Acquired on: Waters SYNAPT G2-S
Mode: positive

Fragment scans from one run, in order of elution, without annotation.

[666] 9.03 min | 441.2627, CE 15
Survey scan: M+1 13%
441.2621 (100), 199.0938 (4), 435.2186 (3), 243.1190 (2), 271.1522 (2), 259.1119 (2), 419.2306 (1), 375.2010 (1), 287.1412 (1), 227.1253 (1), 188.8485 (1), 155.0674 (1), 215.0953 (1), 331.1670 (1), 325.7081 (1), 331.1749 (1), 375.1924 (1), 347.1699 (1), 391.1912 (1), 183.1020 (1), 420.2287 (1), 141.0527 (1), 317.1528 (1), 437.2280 (1), 350.0617 (1), 125.0587 (1), 332.1719 (1), 274.1359 (1)

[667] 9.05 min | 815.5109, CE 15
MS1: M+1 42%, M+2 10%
815.5112 (100), 729.3966 (1)

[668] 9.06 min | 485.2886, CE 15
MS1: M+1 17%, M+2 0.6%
485.2880 (100), 139.0625 (8), 419.2561 (3), 463.7772 (2), 436.2250 (2), 453.0635 (2), 463.2414 (2), 480.2484 (1), 371.1592 (1), 405.4018 (1), 243.1222 (1), 286.7963 (1), 133.8380 (1), 271.1528 (1), 420.2404 (1), 351.1983 (1), 467.0041 (1), 375.2019 (1), 273.1856 (1), 410.2946 (1), 284.8269 (1), 391.1951 (1), 167.0719 (1), 238.0341 (1), 435.2177 (1), 199.1670 (1), 360.2137 (1), 156.9621 (1)

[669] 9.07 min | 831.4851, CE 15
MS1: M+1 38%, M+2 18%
831.4856 (100), 800.4736 (1)

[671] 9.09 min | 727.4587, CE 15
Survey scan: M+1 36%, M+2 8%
727.4585 (100), 641.3489 (2)

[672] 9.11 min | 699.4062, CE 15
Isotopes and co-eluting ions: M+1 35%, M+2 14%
699.4062 (100), 698.9047 (2), 698.4095 (1)

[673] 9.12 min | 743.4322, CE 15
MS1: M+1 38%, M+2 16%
743.4324 (100), 712.4301 (2), 712.9205 (1), 507.2717 (1), 684.4390 (1), 482.8984 (1), 227.1260 (1)

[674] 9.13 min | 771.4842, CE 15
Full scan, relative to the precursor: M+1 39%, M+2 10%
771.4850 (100), 189.5967 (1), 685.3718 (1)

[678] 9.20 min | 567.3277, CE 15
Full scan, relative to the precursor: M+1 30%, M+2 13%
567.3284 (100), 216.0937 (3), 317.7367 (3), 199.0954 (2), 523.2708 (2), 530.3072 (2), 109.1019 (2), 534.7837 (2), 540.8087 (2), 403.2241 (2), 467.3268 (2), 445.0996 (2), 143.0518 (2), 322.8702 (2), 380.1063 (2), 528.5312 (2), 271.1487 (1), 536.3232 (1), 268.8195 (1), 521.2249 (1), 116.0691 (1), 435.4426 (1), 536.2977 (1), 171.0172 (1), 118.9106 (1), 161.0963 (1), 255.1489 (1), 391.1992 (1)

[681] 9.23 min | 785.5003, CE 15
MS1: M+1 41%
785.4997 (100), 155.0661 (1), 720.9402 (1), 632.5128 (1), 735.8472 (1), 745.8535 (1), 701.3893 (1), 685.3571 (1), 419.2347 (1), 562.8083 (1), 657.0049 (1), 636.8824 (1), 464.4417 (1), 731.8495 (1), 227.1302 (1), 610.7176 (1)

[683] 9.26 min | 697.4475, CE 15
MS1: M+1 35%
697.4468 (100), 597.3322 (1), 243.1216 (1), 597.3184 (1), 628.3430 (1), 519.0833 (1), 624.7277 (1)

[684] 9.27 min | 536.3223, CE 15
536.3284 (100), 274.1364 (38), 360.2053 (35), 168.1030 (34), 536.3152 (32), 511.1683 (29), 286.3076 (26), 500.8681 (26), 421.2714 (25), 422.9686 (25), 111.0409 (24), 432.3205 (24), 493.2226 (24), 311.1271 (23), 409.4232 (22), 497.2791 (21), 366.7971 (20), 523.6501 (20), 184.8841 (19), 217.8377 (19), 375.0892 (19), 461.2813 (19), 184.1744 (18), 260.0292 (18), 355.1747 (18), 170.1494 (17), 480.1189 (17), 515.8430 (16)

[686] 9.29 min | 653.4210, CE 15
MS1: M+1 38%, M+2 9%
653.4207 (100), 554.3008 (1), 553.2990 (1), 287.1494 (1), 336.2938 (1), 127.0353 (1), 306.1473 (1), 606.8215 (1), 220.8374 (1), 221.1184 (1), 316.2260 (1), 400.7406 (1), 473.5571 (1), 609.4543 (1), 332.0553 (1), 215.0892 (1), 457.9012 (1), 497.7286 (1), 243.1203 (1), 204.1168 (1), 584.1113 (1), 244.8048 (1), 331.7310 (1), 481.7500 (1)

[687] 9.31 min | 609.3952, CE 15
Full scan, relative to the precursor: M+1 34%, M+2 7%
609.3942 (100), 509.2742 (4), 243.1229 (2), 559.9061 (1), 476.3159 (1), 527.2974 (1), 227.1241 (1), 581.0889 (1), 536.2004 (1), 135.0056 (1), 390.2615 (1), 593.3448 (1), 155.0712 (1), 127.0369 (1), 461.2758 (1), 513.7887 (1), 377.7155 (1), 169.0766 (1), 228.8018 (1), 186.0830 (1), 255.2339 (1), 215.0903 (1), 468.2275 (1), 332.9554 (1), 339.0352 (1), 483.9768 (1), 507.5445 (1), 355.0682 (1)

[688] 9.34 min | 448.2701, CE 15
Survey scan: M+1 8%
265.9802 (100), 199.1740 (69), 202.8606 (69), 313.1141 (69), 186.9191 (57), 197.9127 (57), 112.9523 (53), 126.9750 (53), 177.0530 (53), 134.1682 (51), 323.6930 (45), 160.1185 (44), 232.8094 (43), 270.3178 (43), 295.9339 (43), 157.9988 (41), 242.0598 (39), 184.8838 (37), 216.8337 (37), 311.1304 (37), 404.2608 (37), 386.8010 (33), 192.9981 (31), 315.1357 (31), 383.0260 (31), 182.9217 (31), 158.0172 (29), 185.8844 (29)

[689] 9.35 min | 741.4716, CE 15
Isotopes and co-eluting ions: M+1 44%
741.4746 (100), 641.3445 (5), 727.3495 (2), 185.0762 (1), 375.1907 (1), 392.0687 (1), 599.7889 (1), 579.3302 (1), 629.6183 (1), 675.9091 (1), 218.8292 (1), 256.8914 (1), 477.4599 (1), 484.7708 (1), 562.6038 (1), 202.1550 (1), 345.0626 (1), 166.9489 (1), 537.0709 (1), 581.0992 (1), 611.6860 (1), 666.8061 (1), 126.0637 (1), 642.3463 (1), 441.0560 (1), 560.6503 (1), 603.7860 (1), 606.1573 (1)

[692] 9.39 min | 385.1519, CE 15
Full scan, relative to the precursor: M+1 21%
184.8890 (100), 175.1259 (37), 344.7048 (33), 208.0007 (31), 339.9849 (28), 354.0885 (25), 371.4073 (24), 201.1620 (23), 296.7702 (23), 322.0577 (23), 342.3795 (20), 252.8713 (19), 308.7133 (19), 200.8550 (17), 351.0981 (17), 368.3818 (17)

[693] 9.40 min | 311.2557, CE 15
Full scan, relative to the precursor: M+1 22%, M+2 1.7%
311.2519 (100), 269.2033 (27), 122.0098 (24), 153.0711 (17), 239.1040 (16), 294.1858 (16), 203.1332 (15), 185.8900 (15), 142.9634 (13), 270.2854 (10), 286.0822 (10), 161.0935 (10), 294.1422 (10), 155.0709 (9), 164.0491 (9), 285.1935 (9), 309.0931 (8)

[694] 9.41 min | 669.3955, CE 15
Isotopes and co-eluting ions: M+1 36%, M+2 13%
669.3903 (100), 115.1121 (90), 309.2037 (76), 402.9199 (76), 283.9858 (74), 312.1288 (70), 646.4183 (66), 338.9628 (62), 351.0966 (62), 378.9681 (62), 511.1380 (60), 187.1244 (56), 255.2311 (56), 579.3682 (56), 363.1311 (54), 398.9414 (52), 666.0692 (52), 308.2527 (50), 444.8888 (50), 224.0268 (48), 438.7596 (48), 204.9734 (46), 509.7806 (46), 206.8424 (44), 336.8318 (42), 423.8673 (42), 450.4378 (42), 536.6887 (42)

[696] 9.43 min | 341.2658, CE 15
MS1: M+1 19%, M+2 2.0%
341.2657 (100), 331.2455 (2), 311.1496 (2), 284.3558 (1), 228.0736 (1), 321.3211 (1), 303.8668 (1), 104.8839 (1), 162.0117 (1), 241.8834 (1), 269.8968 (1), 329.9262 (1), 104.9730 (1), 278.7220 (1), 104.0694 (1), 253.7305 (1), 100.9220 (1), 151.9483 (1), 221.7822 (1), 276.0341 (1), 284.6917 (1), 297.2013 (1), 299.1099 (1), 208.1584 (1), 264.7955 (1), 118.1473 (1), 121.0478 (1), 207.8491 (1)

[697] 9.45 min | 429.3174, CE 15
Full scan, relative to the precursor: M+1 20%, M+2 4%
429.3194 (100), 429.3126 (55), 311.2935 (46), 312.2896 (18), 156.0790 (15), 322.7859 (15), 338.9086 (15), 396.1339 (14), 201.8171 (12), 229.1087 (11), 306.0975 (11), 316.2755 (11), 176.8841 (11), 153.1049 (10), 413.2267 (9), 313.2897 (8), 185.0905 (8), 262.2036 (8), 376.8869 (8), 342.8521 (7), 344.1361 (7), 312.3008 (7), 338.0187 (7), 359.0489 (7), 262.0632 (7), 309.2810 (6), 158.9633 (6), 337.1727 (6)

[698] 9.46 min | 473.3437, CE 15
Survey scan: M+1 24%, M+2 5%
473.3442 (100), 453.2894 (14), 375.1147 (13), 301.1886 (9), 144.9270 (8), 189.9698 (8), 200.8633 (7), 202.8629 (7), 234.1485 (7), 349.1393 (7), 325.2143 (7), 264.2081 (6), 129.0732 (6), 186.8891 (6), 287.1910 (6), 351.0871 (6), 446.1380 (6), 380.8688 (6), 457.3373 (6), 273.9809 (5), 388.2696 (5), 166.9503 (4), 180.9067 (4), 415.2148 (4), 257.8511 (4), 277.9711 (4), 398.0247 (4), 400.1126 (4)

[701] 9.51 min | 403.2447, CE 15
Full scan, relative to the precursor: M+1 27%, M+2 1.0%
403.2446 (100), 120.0808 (16), 363.3939 (16), 303.0951 (14), 393.1987 (12), 283.2622 (11), 364.0143 (11), 185.1036 (11), 232.0730 (10), 254.9898 (10), 159.0925 (9), 290.1317 (9), 378.9005 (8), 155.8434 (8), 171.0777 (8), 286.3486 (8), 314.7495 (8), 259.1597 (7), 398.9884 (7), 106.8555 (7), 330.3414 (7), 132.8945 (7), 169.0102 (7), 316.0070 (7), 143.1868 (7), 201.0849 (7), 205.7659 (7), 213.7674 (7)

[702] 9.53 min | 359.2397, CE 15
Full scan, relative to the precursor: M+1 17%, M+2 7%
359.2413 (100), 155.0814 (5), 163.0764 (5), 263.0550 (5), 347.6735 (5), 341.1839 (4), 317.2049 (4), 232.0858 (3), 317.8438 (3), 294.0779 (3), 186.9184 (3), 186.1320 (3), 316.9250 (2), 337.0265 (2), 183.1389 (2)

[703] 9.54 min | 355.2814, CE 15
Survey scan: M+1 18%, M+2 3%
355.2818 (100), 297.3325 (26), 216.1487 (20), 338.3068 (20), 255.1610 (12), 258.1758 (11), 318.1854 (11), 204.1196 (8), 259.7822 (8), 325.1721 (8), 341.1495 (8)

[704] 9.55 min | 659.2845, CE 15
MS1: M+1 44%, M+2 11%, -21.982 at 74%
384.7784 (100), 209.0952 (83), 156.0434 (79), 592.9313 (79), 232.8090 (79), 222.1141 (72), 480.7209 (72), 499.4952 (71), 578.7286 (69), 590.3009 (67), 387.0341 (57), 404.9973 (57), 447.4452 (55), 474.2738 (55), 577.7482 (55), 347.7860 (53), 388.8474 (52), 434.2304 (52), 328.9902 (50), 425.2841 (50), 269.7493 (45), 481.1923 (45), 274.1857 (43), 617.2764 (43), 451.2729 (41), 641.6099 (41), 659.2832 (41), 243.1254 (40)

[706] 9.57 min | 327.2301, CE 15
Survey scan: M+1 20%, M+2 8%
195.9245 (100), 222.9455 (77), 277.7890 (72), 131.9689 (71), 150.0400 (66), 228.8283 (63), 311.9516 (63), 218.0905 (60), 244.1388 (57), 140.9528 (55), 100.9429 (54), 164.9291 (54), 309.3835 (54), 182.8092 (52), 275.1270 (51), 142.0397 (49), 170.9202 (49), 249.9249 (49), 307.1104 (48), 325.3300 (46), 101.1352 (45), 173.1325 (45), 229.7548 (45), 269.7467 (45), 144.0783 (43), 249.7514 (43), 253.2095 (43), 228.9838 (42)

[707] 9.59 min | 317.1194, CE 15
317.1195 (100), 184.8897 (52), 273.1143 (33), 164.9398 (23), 121.9094 (20), 284.1240 (18), 289.1771 (16), 132.0808 (13), 221.0854 (12), 146.0739 (12), 149.0286 (12), 112.8732 (10), 181.0745 (10), 214.1432 (10), 216.1933 (10), 242.2308 (10), 247.1131 (10), 242.1842 (9)

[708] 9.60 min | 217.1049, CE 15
100.9595 (100), 150.1004 (73), 149.0845 (71), 176.1165 (67), 131.0825 (59), 191.0894 (59), 202.0831 (57), 132.0706 (55), 176.1263 (53), 159.0915 (46), 143.0730 (45), 133.1036 (43), 173.1073 (43), 170.1119 (41), 117.0463 (39), 217.1069 (37), 128.0636 (33), 124.0873 (31), 166.9947 (31), 188.1040 (31), 202.1328 (31), 133.0427 (29)

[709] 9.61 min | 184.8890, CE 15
158.0989 (100), 133.0623 (70), 144.0821 (63), 159.0943 (63), 148.0937 (57), 167.0537 (34), 153.1158 (30)

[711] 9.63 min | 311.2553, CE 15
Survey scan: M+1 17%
311.2574 (100), 136.9034 (9), 221.1562 (9), 243.0865 (8), 181.0930 (8), 245.0106 (8), 236.8317 (8), 268.1492 (8), 216.9790 (7), 252.0010 (7), 241.1718 (7), 280.1509 (7), 307.9830 (7), 188.9686 (7), 210.2386 (7), 248.1987 (7), 167.0853 (7), 155.8308 (6), 274.8283 (6), 158.8903 (6), 250.0971 (6), 272.1032 (6), 134.0358 (6), 123.1174 (6), 248.1658 (5), 282.1824 (5), 147.0912 (5), 248.1368 (5)

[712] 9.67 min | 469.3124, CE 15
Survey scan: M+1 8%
200.8636 (100), 469.3103 (80), 200.8582 (51), 339.8034 (47), 190.0408 (44), 194.9638 (40), 109.0632 (35), 295.1187 (28), 184.8885 (27), 374.1533 (27), 384.0865 (27), 336.8339 (25), 338.1588 (25), 112.9871 (25), 359.1688 (24), 283.7061 (19), 375.1908 (19)

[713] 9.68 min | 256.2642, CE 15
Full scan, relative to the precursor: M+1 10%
256.2643 (100), 135.0647 (61), 170.0786 (45), 115.9638 (38), 226.1045 (28), 225.0749 (26), 198.1093 (25), 201.1141 (22), 157.0755 (20), 165.0701 (20), 201.1289 (18), 136.0200 (17), 215.1023 (16), 153.0640 (15), 238.0975 (15), 242.1872 (15)

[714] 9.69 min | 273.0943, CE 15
157.0855 (100), 144.0859 (85), 162.0242 (82), 153.0684 (79), 180.0782 (74), 259.1112 (69), 215.1278 (62), 108.0817 (56), 132.0878 (56), 232.2305 (51), 130.0660 (49), 191.1320 (49), 143.0858 (46), 245.2109 (44), 159.0889 (41), 156.0808 (38), 213.1625 (36)

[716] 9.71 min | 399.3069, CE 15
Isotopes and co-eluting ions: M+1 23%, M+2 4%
399.3073 (100), 291.9216 (5), 335.2774 (4), 254.1423 (3), 357.1867 (3), 123.0293 (3), 299.2466 (3), 283.2602 (3), 378.4576 (2), 253.2549 (2), 316.8419 (2), 384.8409 (2), 128.9531 (2), 197.7937 (2), 334.8887 (2), 358.2998 (2), 102.0581 (2), 257.7513 (2), 218.0999 (2), 244.8599 (2), 192.9143 (2), 344.7477 (2), 348.3073 (2), 365.9104 (2), 103.9414 (2), 199.1305 (2), 207.0100 (2), 222.9636 (2)

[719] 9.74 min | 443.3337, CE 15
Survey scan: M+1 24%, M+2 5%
443.3363 (100), 309.0835 (50), 422.9868 (50), 326.2769 (46), 376.6938 (45), 384.1739 (43), 391.6508 (41), 334.7818 (38), 133.0868 (35), 415.5003 (34), 269.0748 (32), 224.0302 (31), 363.1853 (29), 202.8823 (28), 327.2285 (26), 385.1526 (26), 399.2334 (26), 184.8658 (25), 182.8947 (24), 288.0116 (23), 360.7906 (23), 307.0266 (20), 360.1888 (20), 234.9821 (19), 336.1642 (19), 378.7343 (19), 262.8578 (18), 240.8545 (16)

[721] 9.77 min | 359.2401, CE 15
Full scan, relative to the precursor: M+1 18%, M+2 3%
359.2386 (100), 293.0929 (11), 182.0461 (10), 189.9955 (9), 122.9656 (9), 134.0618 (7), 124.9624 (6), 334.9328 (6), 156.1862 (6), 353.6773 (6), 186.9016 (6), 239.1548 (5), 154.0311 (5), 331.3084 (5), 331.9786 (5), 338.8523 (5), 221.0881 (5), 232.8128 (5), 142.9448 (5), 110.0056 (5), 172.7925 (5), 324.3321 (5), 339.3250 (5), 129.8892 (5), 242.9291 (5), 348.4170 (5), 264.1703 (5), 196.0088 (5)

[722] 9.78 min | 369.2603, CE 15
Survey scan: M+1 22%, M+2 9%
369.2590 (100), 203.0636 (78), 325.3258 (53), 268.0016 (49), 249.9861 (41), 312.6705 (41), 159.0685 (39), 128.0613 (37), 268.8822 (37), 234.8408 (33), 186.9159 (33), 191.0299 (29), 300.1510 (29)

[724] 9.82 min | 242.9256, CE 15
130.0785 (100), 200.1057 (95), 184.8926 (83), 162.1019 (76), 183.0915 (71), 158.0951 (67), 174.0992 (67), 133.1029 (62), 172.0636 (50), 160.0739 (45), 160.0960 (45), 120.9692 (38), 142.0408 (38)

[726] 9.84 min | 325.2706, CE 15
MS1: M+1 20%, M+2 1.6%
260.3135 (100), 325.2749 (92), 316.6551 (40), 146.8145 (39), 279.1918 (38), 308.2743 (36), 108.0671 (35), 259.1280 (34), 298.3096 (32), 279.3280 (31), 307.2241 (30), 119.9103 (29), 195.1746 (29), 301.6743 (29), 279.1383 (27), 120.8508 (25), 205.1359 (25), 233.7745 (25), 259.3179 (25), 250.9232 (25), 215.8912 (24), 157.8644 (23), 311.3509 (23), 321.0822 (23), 164.9227 (22), 296.1926 (22), 313.0267 (22), 112.8795 (21)

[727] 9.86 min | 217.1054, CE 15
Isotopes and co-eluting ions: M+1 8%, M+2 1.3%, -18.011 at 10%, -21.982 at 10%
162.1118 (100), 136.0841 (67), 175.1116 (59), 217.1037 (58), 117.0465 (57), 159.0767 (53), 173.1140 (53), 128.0623 (51), 160.1131 (51), 119.0891 (47), 132.0474 (39), 188.1178 (37), 203.0823 (37), 107.0707 (35), 159.0929 (31)

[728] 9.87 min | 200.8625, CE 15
173.1130 (100), 121.0770 (96), 162.1051 (65), 186.1130 (50), 186.1062 (48), 161.1052 (46), 199.2350 (35)

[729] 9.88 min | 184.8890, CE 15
158.0956 (100), 145.0877 (83), 156.0803 (80), 147.0924 (60), 159.1035 (58), 170.1052 (58), 172.0767 (58), 115.9775 (38), 146.0752 (35), 157.0649 (35)

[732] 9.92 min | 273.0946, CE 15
273.0938 (100), 181.0852 (60), 200.1459 (52), 201.1303 (49), 218.1322 (49), 105.0692 (48), 201.8376 (46), 244.1353 (43), 194.8108 (42), 124.0836 (40), 155.0699 (38), 217.0361 (38), 259.1104 (35), 147.1078 (34), 196.1129 (34), 180.0808 (32), 187.0987 (32), 213.0810 (29), 222.1013 (29), 175.0837 (26), 213.9990 (26), 146.1039 (23), 198.1258 (23), 211.0644 (23), 197.1073 (22)

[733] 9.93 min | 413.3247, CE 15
413.3261 (100), 159.1154 (28), 240.0038 (26), 367.3708 (20), 181.0405 (17), 323.8647 (17), 280.8537 (16), 181.9282 (14), 232.8134 (13), 185.1144 (12), 218.8300 (12), 216.8405 (11)

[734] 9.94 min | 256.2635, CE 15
201.0786 (100), 175.0970 (83), 217.1037 (59), 215.1119 (54), 112.9572 (49), 219.9792 (41), 226.0712 (41), 114.0911 (38), 170.0841 (38), 174.1290 (38), 201.1551 (36), 213.1058 (35), 242.1875 (35), 131.0749 (30), 133.0768 (30), 184.1118 (30), 183.0694 (29), 219.1845 (27), 214.2299 (24), 245.1184 (24)

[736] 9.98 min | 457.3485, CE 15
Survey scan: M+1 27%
457.3498 (100), 101.0956 (3), 368.2426 (2), 232.8861 (2), 172.9425 (2), 319.0551 (2), 283.2697 (2), 411.2433 (2), 298.0374 (2), 280.0775 (2), 299.0494 (2), 100.0500 (2), 102.8568 (2), 273.7741 (2), 348.3203 (2), 441.2286 (2), 289.0644 (2), 393.9745 (2), 128.1706 (1), 334.1801 (1), 122.1290 (1), 301.9881 (1), 245.0922 (1), 369.1951 (1), 448.9920 (1), 148.8981 (1), 239.1064 (1), 286.0600 (1)

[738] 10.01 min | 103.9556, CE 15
104.1074 (100)

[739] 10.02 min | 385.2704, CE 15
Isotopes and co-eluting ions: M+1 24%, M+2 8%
290.2872 (100), 271.2312 (82), 184.8894 (76), 199.1199 (63), 225.8262 (63), 240.0782 (63), 180.9869 (55), 301.1190 (55), 125.1092 (50), 259.1278 (50), 226.9081 (47), 341.2063 (45), 174.0123 (39)

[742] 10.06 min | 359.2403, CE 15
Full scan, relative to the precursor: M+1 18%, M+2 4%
359.2382 (100), 318.2256 (9), 269.1298 (9), 285.1294 (8), 312.3079 (6), 315.1404 (5), 229.1405 (5), 336.8613 (4), 313.8296 (4), 107.0819 (4), 199.0119 (4), 244.1044 (3), 185.1169 (3), 238.1046 (3), 279.0492 (3), 339.2580 (3), 267.9281 (3)

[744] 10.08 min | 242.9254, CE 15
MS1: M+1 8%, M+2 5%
175.1032 (100), 175.1096 (92), 124.0868 (75), 226.1348 (71), 156.0306 (70), 202.0767 (63), 163.1199 (61), 226.0990 (52), 152.0640 (49), 209.0818 (49), 189.1143 (47), 220.1180 (40), 182.0593 (40), 116.0508 (38), 202.0518 (38), 203.1125 (38), 203.1376 (38), 184.1644 (35), 197.1124 (35), 159.0886 (34), 172.1016 (33), 174.0991 (31), 201.1101 (31), 170.0999 (30), 175.0876 (30), 162.1006 (28), 190.0905 (28), 216.0663 (28)
